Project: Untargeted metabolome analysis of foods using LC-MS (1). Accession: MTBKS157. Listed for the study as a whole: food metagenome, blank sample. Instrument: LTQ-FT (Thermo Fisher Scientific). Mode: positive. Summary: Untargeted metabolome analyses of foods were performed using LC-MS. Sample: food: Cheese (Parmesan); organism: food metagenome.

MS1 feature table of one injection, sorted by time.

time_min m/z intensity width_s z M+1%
48.71 424.927 3.2e5 15 - -
48.71 965.520 2.9e5 9 - -
48.71 1447.274 2.9e5 17 - -
48.73 970.892 1.3e6 12 - -
48.73 1367.328 1.2e6 6 - -
48.73 1068.180 5.8e5 15 - -
48.73 1367.617 5.4e5 9 - -
48.73 889.897 5.3e5 17 - -
48.73 889.818 5.2e5 9 - -
48.73 1156.146 4.8e5 19 - -
48.73 956.928 4.8e5 25 - -
48.73 1069.281 4.5e5 24 - -
48.73 1063.140 3.8e5 15 - -
48.73 1187.750 3.7e5 15 - -
48.73 1135.388 3.1e5 11 - -
48.76 970.801 1.3e6 12 - -
48.76 1333.598 8.3e5 19 - -
48.76 925.520 6.5e5 16 - -
48.76 1185.417 6.0e5 16 - -
48.78 1156.649 1.4e6 20 1 20
48.78 1293.270 1.4e6 14 - -
48.78 1293.469 1.1e6 17 - -
48.78 1292.868 8.2e5 17 1 55
48.78 1293.668 7.6e5 14 - -
48.78 970.163 6.4e5 14 - -
48.78 997.580 5.2e5 17 2 151
48.78 889.649 3.9e5 16 - -
48.78 1187.868 3.9e5 16 - -
48.78 1443.399 3.8e5 14 - -
48.78 1187.643 3.1e5 22 3 140
48.81 1293.068 1.2e6 14 1 20
48.81 477.242 5.9e5 14 2 60
48.81 1069.180 5.9e5 19 - -
48.81 925.318 5.6e5 14 - -
48.81 725.399 4.9e5 14 2 91
48.81 925.920 4.9e5 13 - -
48.81 1078.058 4.2e5 20 - -
48.81 1134.640 3.7e5 13 2 97
48.81 1068.881 3.7e5 11 2 124
48.81 926.120 3.5e5 13 - -
48.81 1067.623 3.4e5 19 - -
48.81 1188.088 3.3e5 19 - -
48.81 889.566 3.1e5 17 2 110
48.81 1067.221 2.6e5 14 - -
48.84 1083.584 7.4e5 19 - -
48.84 1204.649 6.1e5 10 - -
48.84 1191.647 5.2e5 17 3 167
48.84 1134.891 3.9e5 13 - -
48.84 665.722 2.9e5 13 - -
48.84 715.591 2.7e5 11 - -
48.84 1069.581 2.6e5 14 - -
48.86 1354.860 1.2e6 13 - -
48.86 1156.395 1.2e6 14 2 116
48.86 678.362 1.0e6 14 2 72
48.86 672.418 6.5e5 11 - -
48.86 970.983 6.0e5 13 - -
48.86 925.719 5.9e5 16 - -
48.86 1077.722 5.0e5 17 - -
48.86 628.343 4.9e5 16 2 59
48.86 1063.475 3.9e5 6 - -
48.86 1347.713 3.6e5 10 2 137
48.86 715.790 2.7e5 10 - -
48.89 894.989 1.4e6 13 - -
48.89 893.986 1.3e6 14 - -
48.89 1204.207 1.3e6 19 - -
48.89 1083.984 9.8e5 10 - -
48.89 1083.685 9.6e5 16 2 76
48.89 1354.105 8.6e5 13 2 219
48.89 985.352 6.7e5 8 - -
48.89 768.136 4.8e5 13 - -
48.89 985.621 4.1e5 10 - -
48.89 1084.287 3.6e5 19 - -
48.89 1083.380 3.1e5 18 - -
48.92 1354.984 1.2e6 11 - -
48.92 1083.786 1.2e6 16 - -
48.92 1204.541 1.0e6 14 - -
48.92 1203.758 7.2e5 10 3 191
48.92 1084.085 5.8e5 24 - -
48.92 985.443 3.6e5 23 - -
48.92 985.168 3.6e5 17 - -
48.92 1080.647 3.0e5 15 - -
48.92 477.243 3.0e5 7 - -
48.94 1203.872 1.3e6 13 - -
48.94 1354.233 1.2e6 18 2 110
48.94 985.260 5.6e5 11 - -
48.94 1234.885 4.6e5 10 - -
48.94 1203.649 3.7e5 14 3 316
48.94 1440.358 3.4e5 8 2 98
48.94 1441.031 3.1e5 8 - -
48.94 1085.686 3.1e5 15 - -
48.94 985.715 2.7e5 16 - -
48.97 1083.483 5.2e5 16 2 138
48.97 1156.419 4.2e5 36 - -
48.97 1235.168 3.9e5 8 - -
48.97 1440.528 3.9e5 8 - -
48.97 985.534 3.8e5 19 - -
48.97 1234.737 3.6e5 10 - -
48.97 1235.026 3.3e5 11 - -
48.97 1085.488 3.1e5 13 - -
48.97 1080.771 3.1e5 11 - -
48.97 1235.310 3.0e5 15 - -
49.00 1440.696 3.6e5 10 - -
49.05 1139.106 1.1e6 16 2 74
49.08 1138.856 9.9e5 15 2 120
49.08 911.686 5.4e5 12 - -
49.08 1138.604 4.0e5 15 - -
49.08 1152.408 3.6e5 15 - -
49.08 911.888 3.3e5 20 - -
49.08 1158.120 3.1e5 15 - -
49.11 911.487 4.9e5 15 - -
49.11 911.286 4.2e5 13 1 43
49.19 1028.236 3.0e5 11 - -
49.19 1307.679 3.0e5 16 - -
49.19 1282.682 2.9e5 18 - -
49.19 1054.019 2.9e5 21 - -
49.22 1282.908 1.3e6 13 3 170
49.22 1155.618 8.5e5 16 1 85
49.22 1154.517 8.5e5 16 - -
49.22 690.537 5.4e5 13 - -
49.22 613.812 5.3e5 11 - -
49.22 935.012 4.9e5 16 - -
49.22 789.181 3.5e5 18 - -
49.22 552.434 3.5e5 18 - -
49.22 962.597 3.3e5 20 - -
49.22 1300.430 3.2e5 20 1 65
49.22 424.953 3.1e5 11 - -
49.22 394.598 3.0e5 23 - -
49.22 1168.124 2.7e5 21 - -
49.25 1049.834 9.9e5 18 - -
49.25 935.513 9.4e5 18 2 56
49.25 1282.796 8.2e5 11 3 258
49.25 1050.562 6.4e5 10 - -
49.25 962.515 6.2e5 6 - -
49.25 962.683 4.5e5 15 - -
49.25 959.273 4.4e5 20 - -
49.25 1300.680 3.8e5 13 - -
49.25 1049.651 3.5e5 13 - -
49.25 1246.348 3.3e5 13 3 176
49.25 1166.719 2.9e5 6 - -
49.27 1060.060 1.1e6 20 2 100
49.27 935.263 7.9e5 18 2 102
49.27 1050.470 7.2e5 16 - -
49.27 1442.894 6.8e5 18 - -
49.27 1059.808 4.7e5 20 - -
49.27 962.431 4.3e5 13 - -
49.30 1049.925 1.2e6 16 - -
49.30 1283.687 9.5e5 16 - -
49.30 1050.381 9.4e5 16 - -
49.30 1282.873 4.7e5 11 - -
49.30 962.766 3.4e5 18 - -
49.30 1166.622 3.2e5 11 - -
49.32 1060.310 1.2e6 21 2 85
49.32 1155.518 9.8e5 20 - -
49.32 959.524 5.9e5 16 - -
49.32 959.774 4.6e5 15 - -
49.32 952.922 3.8e5 13 - -
49.32 1050.653 3.7e5 18 - -
49.32 1154.414 3.6e5 15 - -
49.32 1166.524 3.4e5 13 - -
49.32 962.849 3.3e5 16 - -
49.32 959.021 3.0e5 20 1 83
49.32 937.765 2.9e5 15 - -
49.35 1154.617 1.4e6 18 - -
49.35 1332.684 1.2e6 13 - -
49.35 1049.742 6.5e5 13 - -
49.35 952.635 5.0e5 10 - -
49.35 613.803 4.8e5 8 - -
49.35 1155.818 3.8e5 18 - -
49.35 789.165 3.6e5 10 - -
49.35 552.422 3.2e5 18 - -
49.35 789.919 3.0e5 13 2 92
49.35 424.944 2.8e5 31 - -
49.35 1381.001 2.7e5 25 - -
49.38 1110.738 4.9e5 15 3 153
49.38 952.778 4.0e5 15 - -
49.38 952.347 3.4e5 10 - -
49.38 1168.321 3.3e5 18 - -
49.38 1395.042 2.7e5 10 - -
49.41 1443.023 1.1e6 21 2 244
49.41 1444.132 7.2e5 12 - -
49.41 1110.906 5.4e5 20 3 162
49.41 952.491 4.2e5 18 - -
49.41 1395.475 4.1e5 13 - -
49.41 1395.616 3.9e5 17 - -
49.41 875.962 3.5e5 15 2 85
49.41 1395.331 3.3e5 18 - -
49.41 1114.578 3.3e5 12 - -
49.41 552.414 2.6e5 20 - -
49.44 1332.485 4.0e5 12 - -
49.44 1395.901 3.2e5 10 - -
49.44 1085.592 2.9e5 15 - -
49.46 1220.915 4.2e5 12 - -
49.46 1395.187 3.5e5 12 - -
49.46 1395.758 3.1e5 12 - -
49.52 1221.291 3.0e5 18 - -
49.58 598.981 6.7e5 10 3 81
49.58 693.840 5.4e5 17 2 87
49.60 822.447 4.3e5 12 3 134
49.60 788.926 3.5e5 14 2 61
49.66 789.176 4.3e5 12 - -
